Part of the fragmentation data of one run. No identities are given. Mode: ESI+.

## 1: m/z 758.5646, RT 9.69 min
strong (>30%): 758.5682
medium (5-30%): 184.0734

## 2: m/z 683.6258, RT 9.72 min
strong (>30%): 369.3514 370.3526 683.6226
medium (5-30%): 59.0626 297.2452 665.6315 666.5791
weak (<5%): 147.1163 190.1673 279.2328 297.2272 298.2411 392.3884 666.5945

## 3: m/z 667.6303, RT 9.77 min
strong (>30%): 370.3574 667.6326
medium (5-30%): 59.0626 368.3340 369.3427
weak (<5%): 161.1303 367.3230 367.3344 650.6439

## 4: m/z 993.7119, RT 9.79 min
strong (>30%): 195.0356 993.7070
weak (<5%): 116.9695 847.6880 848.6835

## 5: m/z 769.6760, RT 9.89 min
strong (>30%): 468.4141 469.4149 470.4152 494.4311 495.4312 496.4348 497.4467 498.4510 522.4576 523.4617 524.4628 550.4883 551.4942 552.4984

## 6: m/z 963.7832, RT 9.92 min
strong (>30%): 963.7919
medium (5-30%): 651.5243 652.5385 799.6607 823.6869 903.6486 946.7520
weak (<5%): 59.0625 162.1047 184.0765 488.4462 642.5142 649.5092 797.6625

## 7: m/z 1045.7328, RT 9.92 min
strong (>30%): 195.0360 1045.7391
medium (5-30%): 851.6918
weak (<5%): 116.9676

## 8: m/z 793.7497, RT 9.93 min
strong (>30%): 494.4279 495.4402 496.4430 519.4397 520.4429 522.4584 548.4746 575.5020 576.5052
medium (5-30%): 493.4238 521.4556 547.4701 550.4899 578.5210

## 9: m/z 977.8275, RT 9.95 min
strong (>30%): 977.8284
medium (5-30%): 100.1128 783.5735 899.7151
weak (<5%): 184.0725 599.5250 647.5477 797.6655 813.6149 823.6722 847.6782 873.6491 899.6869 917.5581

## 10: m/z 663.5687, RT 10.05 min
strong (>30%): 369.3519 663.5656
medium (5-30%): 295.2244 439.1983 495.2570 551.3280 607.3876
weak (<5%): 161.1320 273.2524 277.2211

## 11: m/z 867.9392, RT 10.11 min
strong (>30%): 578.5189 579.5172 580.5325 611.8698 612.8839 799.6747 837.6727
medium (5-30%): 552.5071 563.7977 564.7884 564.8170 565.4802 565.8085 607.5477

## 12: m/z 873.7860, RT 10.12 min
strong (>30%): 574.4874 575.4965 576.5022 577.5094 578.5132 599.4938 600.5017 856.7363
medium (5-30%): 551.4943 573.4819 598.4905 601.5099 602.5122 838.7257

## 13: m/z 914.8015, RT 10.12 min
strong (>30%): 603.5339
medium (5-30%): 597.4891 599.5009 601.5172 605.5504 615.4987 897.7521
weak (<5%): 59.0626 577.5258 879.7324 896.8433

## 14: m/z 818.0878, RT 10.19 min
strong (>30%): 184.0738 518.5286 519.4363 521.4508 545.4563 547.4690 573.4929 760.5763 800.7935
medium (5-30%): 523.4780 575.5060 600.6016 601.5015 759.5750

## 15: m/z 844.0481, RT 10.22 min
strong (>30%): 523.4634 544.5396 547.4684 571.4783 577.5175 599.4778 785.5759
medium (5-30%): 265.2546 549.4700 573.4888 575.5006 599.5314 786.6107 826.7936

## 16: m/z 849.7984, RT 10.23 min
strong (>30%): 548.4741 549.4797 550.4870 551.4944 552.4980 574.4904 575.4966 576.5010 577.5092 578.5129 603.5259 604.5296 832.7371
medium (5-30%): 602.5197

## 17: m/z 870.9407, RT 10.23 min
strong (>30%): 523.4708 549.4871 551.5023 571.4716 573.4866 575.5045 597.4867 599.5013 853.7265
medium (5-30%): 313.2737 577.5167 601.5198 603.5331 625.5152

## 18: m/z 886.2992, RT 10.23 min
strong (>30%): 581.8353 613.8879 886.2938
weak (<5%): 580.8298 582.8428 586.4898 587.5079 588.5049 589.5109 590.5206 600.5070 612.8788 614.8972 868.7494

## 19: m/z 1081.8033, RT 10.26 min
strong (>30%): 253.0876
medium (5-30%): 195.0354 627.5472 877.7164 877.7457 887.7443 887.7864 1081.8059
weak (<5%): 59.0620 227.1734 625.5264 995.6801

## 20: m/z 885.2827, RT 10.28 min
strong (>30%): 563.5020 580.8269 877.7192 885.2865
medium (5-30%): 564.5021 575.5018 581.8344 585.4877 587.5027 589.5216 599.5037 612.8846 866.8354 867.8322

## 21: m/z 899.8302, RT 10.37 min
strong (>30%): 576.5054 577.5173 578.5200 599.5015 600.5046 601.5176 602.5200 604.5359 626.5206 882.7593
medium (5-30%): 575.5020 603.5336 625.5172 864.7500

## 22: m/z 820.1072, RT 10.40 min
strong (>30%): 521.4496 523.4719 547.4597 551.4987 575.5042
medium (5-30%): 195.0318 495.4427 520.5386 547.4869 549.4797 561.5221 577.5254 603.5392 761.5999

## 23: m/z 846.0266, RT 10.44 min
strong (>30%): 252.2658 369.3633 546.5616 547.4775 549.4905 573.4858 575.4922 601.5119
medium (5-30%): 184.0715 546.5477 546.5922 548.5804 551.4882 787.5757

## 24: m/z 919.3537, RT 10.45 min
strong (>30%): 613.8912 614.8946 919.3528
medium (5-30%): 612.8851 615.9009

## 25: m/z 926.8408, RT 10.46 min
strong (>30%): 578.5197 579.5243 603.5288 604.5366 605.5394 625.5129 626.5203 627.5250 629.5422 652.5357 653.5386 909.7803
medium (5-30%): 577.5146 628.5370

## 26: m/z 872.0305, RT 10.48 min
strong (>30%): 537.4910 551.4962 572.5696 574.6012 575.5047 576.4958 599.5060 600.4964 600.6095 601.5094 854.8306
medium (5-30%): 250.2525 574.4943 598.4850

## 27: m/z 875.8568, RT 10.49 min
strong (>30%): 575.5007 576.5042 577.5156 578.5190 601.5162 602.5199 604.5349 858.7595
medium (5-30%): 263.2376 265.2529 603.5355 840.7503 872.9787
weak (<5%): 313.2743

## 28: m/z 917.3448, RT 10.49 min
strong (>30%): 612.8842 613.8914 917.3421
medium (5-30%): 611.8801 614.8956

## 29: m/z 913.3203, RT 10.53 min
strong (>30%): 913.3190
medium (5-30%): 591.5345 608.8596 609.8666 610.8718 611.8776 612.8848
weak (<5%): 589.5131 592.5368 603.5334 607.8535 613.8900 894.8604 895.8672

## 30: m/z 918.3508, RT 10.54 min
strong (>30%): 613.8892 918.3489
medium (5-30%): 612.8846 614.8962

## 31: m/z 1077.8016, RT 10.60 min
strong (>30%): 195.0355 883.7613 1077.7959
medium (5-30%): 882.7557
weak (<5%): 116.9679 217.0186

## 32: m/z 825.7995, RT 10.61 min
strong (>30%): 551.5031 552.5068
medium (5-30%): 523.4698 524.4742 580.5378
weak (<5%): 579.5356

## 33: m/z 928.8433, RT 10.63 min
strong (>30%): 605.5454 606.5522 607.5560 626.5208 627.5245 628.5362 629.5419 911.7961
medium (5-30%): 287.2363 288.2405 603.5331 604.5359 625.5176 655.5543

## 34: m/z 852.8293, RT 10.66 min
strong (>30%): 552.5060 553.5092 578.5214 579.5251
medium (5-30%): 551.5013 577.5192
weak (<5%): 550.4901

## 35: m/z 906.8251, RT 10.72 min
strong (>30%): 906.8268
medium (5-30%): 604.5320 605.5379 606.5438 607.5479
weak (<5%): 59.0627 577.5099 602.5240 603.5240 608.5599 609.5671 632.5610 633.5680 889.8041

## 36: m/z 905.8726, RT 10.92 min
strong (>30%): 603.5344 604.5374 605.5494 606.5518
medium (5-30%): 577.5190 578.5228 607.5677 608.5681 631.5653 632.5694 888.8068
weak (<5%): 576.5063 902.9222

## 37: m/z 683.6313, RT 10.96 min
strong (>30%): 59.0624 683.6342
medium (5-30%): 369.3517
weak (<5%): 147.1136 195.0376 285.2500 385.3885

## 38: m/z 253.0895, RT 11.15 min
strong (>30%): 59.0632 116.9682 195.0365
medium (5-30%): 134.9782 253.0912
weak (<5%): 152.9878

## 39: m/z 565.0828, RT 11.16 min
strong (>30%): 371.0541
medium (5-30%): 195.0352 329.0073 565.0821
weak (<5%): 310.9985 353.0410

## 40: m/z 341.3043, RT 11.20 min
strong (>30%): 259.0672 341.3060
medium (5-30%): 152.0617 165.0699 171.0558 228.0889 229.0436
weak (<5%): 57.0731 59.0630 85.1023 91.0527 151.0533 285.2746 314.0890

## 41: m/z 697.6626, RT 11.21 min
strong (>30%): 59.0623 398.3800 697.6644
medium (5-30%): 397.3732 397.3930 503.3015 582.5443
weak (<5%): 100.1117 245.2222 369.3558 433.3040 582.5598

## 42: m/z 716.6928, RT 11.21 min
strong (>30%): 716.6877
medium (5-30%): 59.0626 369.3512 370.3520 609.2660 647.5458 648.5685 657.6283
weak (<5%): 627.2776 647.5696 699.3874 699.5676 699.5985 699.6347

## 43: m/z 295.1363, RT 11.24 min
strong (>30%): 116.9677 195.0358 237.0827
medium (5-30%): 134.9775
weak (<5%): 295.1353

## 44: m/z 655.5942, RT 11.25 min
strong (>30%): 59.0623 655.5970
medium (5-30%): 341.3042 607.5553
weak (<5%): 195.0363 237.1046 267.2664 607.5861 637.6091

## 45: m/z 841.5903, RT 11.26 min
strong (>30%): 217.0177 647.5577 841.5865
medium (5-30%): 783.5710

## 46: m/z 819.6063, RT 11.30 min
strong (>30%): 195.0358 819.6039
medium (5-30%): 761.5867
weak (<5%): 116.9674

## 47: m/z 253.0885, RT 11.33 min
strong (>30%): 59.0626 116.9681 195.0361
medium (5-30%): 134.9782 253.0887
weak (<5%): 152.9895

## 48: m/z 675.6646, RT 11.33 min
strong (>30%): 640.6260
medium (5-30%): 360.3509 675.6584

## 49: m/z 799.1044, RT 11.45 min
strong (>30%): 217.0177 411.0458 605.0720
medium (5-30%): 799.1022
weak (<5%): 393.0346 587.0594

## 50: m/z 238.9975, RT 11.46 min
strong (>30%): 116.9677 163.0750 197.0414 238.9989
medium (5-30%): 105.0338 117.9714 180.9764 196.0375
weak (<5%): 59.0507 77.0398 80.9502 118.9733 154.9930 195.0379

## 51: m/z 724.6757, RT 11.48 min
strong (>30%): 724.6792
medium (5-30%): 100.1129 664.5225
weak (<5%): 83.0876 323.2268 324.2274 361.2745 369.3589 370.3487 380.2573 664.4335 682.5487 689.6299 707.5070

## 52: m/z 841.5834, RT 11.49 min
strong (>30%): 217.0178 647.5568 841.5828
weak (<5%): 783.5706

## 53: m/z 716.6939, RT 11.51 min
strong (>30%): 716.6879
medium (5-30%): 59.0625 369.3485 647.5552 648.5637 675.6085
weak (<5%): 307.2589 371.3591 575.4891 607.5667 609.2435 627.2701 646.8740 699.6022

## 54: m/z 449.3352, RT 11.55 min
strong (>30%): 59.0622 449.3397
medium (5-30%): 195.0361 196.0387 197.0429 373.0661
weak (<5%): 116.9682 217.0226 255.2018 386.3457 389.0020 432.3025

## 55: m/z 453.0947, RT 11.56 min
strong (>30%): 259.0637
medium (5-30%): 217.0175 453.0948

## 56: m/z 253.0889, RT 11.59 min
strong (>30%): 59.0629 116.9678 195.0355
medium (5-30%): 134.9780 253.0897

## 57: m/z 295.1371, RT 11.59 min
strong (>30%): 116.9680 195.0357 237.0828
medium (5-30%): 134.9783
weak (<5%): 295.1360

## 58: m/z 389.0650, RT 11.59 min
strong (>30%): 195.0358
medium (5-30%): 116.9677 371.0539 389.0676
weak (<5%): 134.9781

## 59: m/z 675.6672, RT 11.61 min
strong (>30%): 640.6280
medium (5-30%): 360.3513 675.6616

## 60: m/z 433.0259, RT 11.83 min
strong (>30%): 238.9991 433.0279
medium (5-30%): 195.0357 196.0417 217.0179 237.0794 238.0867 239.0867 263.0545 268.9973
weak (<5%): 186.9954 197.0393 262.9798 345.0584

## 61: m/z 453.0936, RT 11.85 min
strong (>30%): 259.0646 453.0927
medium (5-30%): 217.0171

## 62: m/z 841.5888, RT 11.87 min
strong (>30%): 217.0171 647.5549 841.5810

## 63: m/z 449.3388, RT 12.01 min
strong (>30%): 59.0624 449.3372
medium (5-30%): 195.0354
weak (<5%): 196.0408 197.0423 238.9990 255.0923

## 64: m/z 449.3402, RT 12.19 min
strong (>30%): 59.0626 449.3372
medium (5-30%): 195.0368
weak (<5%): 197.0393 239.0003 255.0956 361.0298 388.9822

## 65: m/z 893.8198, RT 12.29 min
strong (>30%): 893.8241
medium (5-30%): 268.9984 808.5806 828.6569 858.7108
weak (<5%): 59.0625 647.5577 648.5562 699.4932 745.5628 749.4971 833.4820 835.6557 846.6697

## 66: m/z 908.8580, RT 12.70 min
strong (>30%): 607.5654 908.8596

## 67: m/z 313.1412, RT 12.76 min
strong (>30%): 91.0551 149.0231 313.1420
medium (5-30%): 59.0626 105.0291 187.0314 205.0856 226.9875 269.0341
weak (<5%): 62.9837 239.0691 296.1995

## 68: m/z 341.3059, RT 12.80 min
strong (>30%): 259.0650 341.3047
medium (5-30%): 152.0621 171.0558 229.0394
weak (<5%): 59.0623 165.0709 228.0906 247.0518 265.0634

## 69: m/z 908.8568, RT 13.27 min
strong (>30%): 607.5640 908.8563

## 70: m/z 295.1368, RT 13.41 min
strong (>30%): 116.9682 195.0362 237.0832
medium (5-30%): 134.9788
weak (<5%): 295.1371

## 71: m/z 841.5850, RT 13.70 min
strong (>30%): 217.0174 647.5568 841.5826

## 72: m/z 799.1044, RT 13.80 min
strong (>30%): 217.0177 411.0461 605.0723
medium (5-30%): 799.1020
weak (<5%): 587.0643

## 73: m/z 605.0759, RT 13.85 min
strong (>30%): 217.0177 411.0458
medium (5-30%): 605.0766

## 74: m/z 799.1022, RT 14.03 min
strong (>30%): 217.0176 411.0459 605.0744
medium (5-30%): 799.1036
weak (<5%): 587.0624

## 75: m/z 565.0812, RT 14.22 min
strong (>30%): 371.0528
medium (5-30%): 195.0352 329.0071 565.0810
weak (<5%): 310.9965

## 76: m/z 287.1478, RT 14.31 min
strong (>30%): 113.0600 287.1519
medium (5-30%): 59.0626 104.9924 116.9669 128.9542 146.9123 184.1684 227.0377 252.2018 270.1732 270.2177 270.2547 270.2788

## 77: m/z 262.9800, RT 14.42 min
strong (>30%): 104.9924 262.9821
medium (5-30%): 82.9989 98.9762 101.0081 101.9500 143.0557 161.0645 162.0056 180.9772 203.0337 203.0746 203.1094 205.0596

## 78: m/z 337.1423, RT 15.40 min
strong (>30%): 59.0629 279.0928 337.1427
medium (5-30%): 201.0465 277.0287
weak (<5%): 174.9195 186.9975 195.0364 216.9474 254.9785

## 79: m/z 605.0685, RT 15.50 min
strong (>30%): 217.0173 411.0469
medium (5-30%): 605.0739

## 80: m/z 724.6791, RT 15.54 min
strong (>30%): 100.1131 724.6790
medium (5-30%): 323.2162 324.2269 341.2325 664.5101 664.5342
weak (<5%): 323.2330 398.2725 531.0626 552.3342 665.0009 689.6166 707.5159

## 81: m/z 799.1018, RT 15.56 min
strong (>30%): 217.0177 411.0466 605.0751
medium (5-30%): 799.1013
weak (<5%): 393.0365 587.0642

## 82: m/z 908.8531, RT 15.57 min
strong (>30%): 607.5653 908.8626

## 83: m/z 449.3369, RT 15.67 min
strong (>30%): 59.0623 449.3371
medium (5-30%): 195.0354 255.0927 361.0324
weak (<5%): 116.9676 238.9976 254.0953 255.1958 285.0809 318.9866 344.9928 363.9628 405.0217

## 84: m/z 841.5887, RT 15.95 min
strong (>30%): 217.0175 647.5546 841.5859

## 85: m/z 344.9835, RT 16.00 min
strong (>30%): 262.9808 328.0818 344.9844
medium (5-30%): 59.0624 104.9926 180.9776 181.0144 199.0252
weak (<5%): 263.0158 285.0621

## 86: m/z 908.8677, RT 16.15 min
strong (>30%): 607.5645 908.8599

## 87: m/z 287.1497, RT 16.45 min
strong (>30%): 113.0590 270.2793 287.1504
medium (5-30%): 59.0620 116.9665 157.0970 183.0050 185.0021 226.9776 227.0420 252.1993 252.9718 269.1482 270.1859

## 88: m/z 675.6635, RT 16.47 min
strong (>30%): 640.6257
medium (5-30%): 360.3511 675.6616

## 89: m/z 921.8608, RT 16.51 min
strong (>30%): 921.8531
medium (5-30%): 59.0621 647.5596
weak (<5%): 297.2382 648.5647 680.6259 681.6186 685.4360 836.6668 843.7493 858.5279 861.5090 861.5494 861.5887

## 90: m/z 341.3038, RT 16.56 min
strong (>30%): 259.0649 341.3045
medium (5-30%): 152.0622 171.0553 229.0392
weak (<5%): 59.0624 165.0694 217.0140 228.0937 265.0626

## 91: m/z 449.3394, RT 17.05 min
strong (>30%): 59.0624 449.3371
medium (5-30%): 195.0360
weak (<5%): 116.9686 197.0344 253.0858 255.1167 272.9788 387.0854

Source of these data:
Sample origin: Homo sapiens
Method: positive mode QTOF
Clinical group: healthy control
Material: fasted plasma
Title: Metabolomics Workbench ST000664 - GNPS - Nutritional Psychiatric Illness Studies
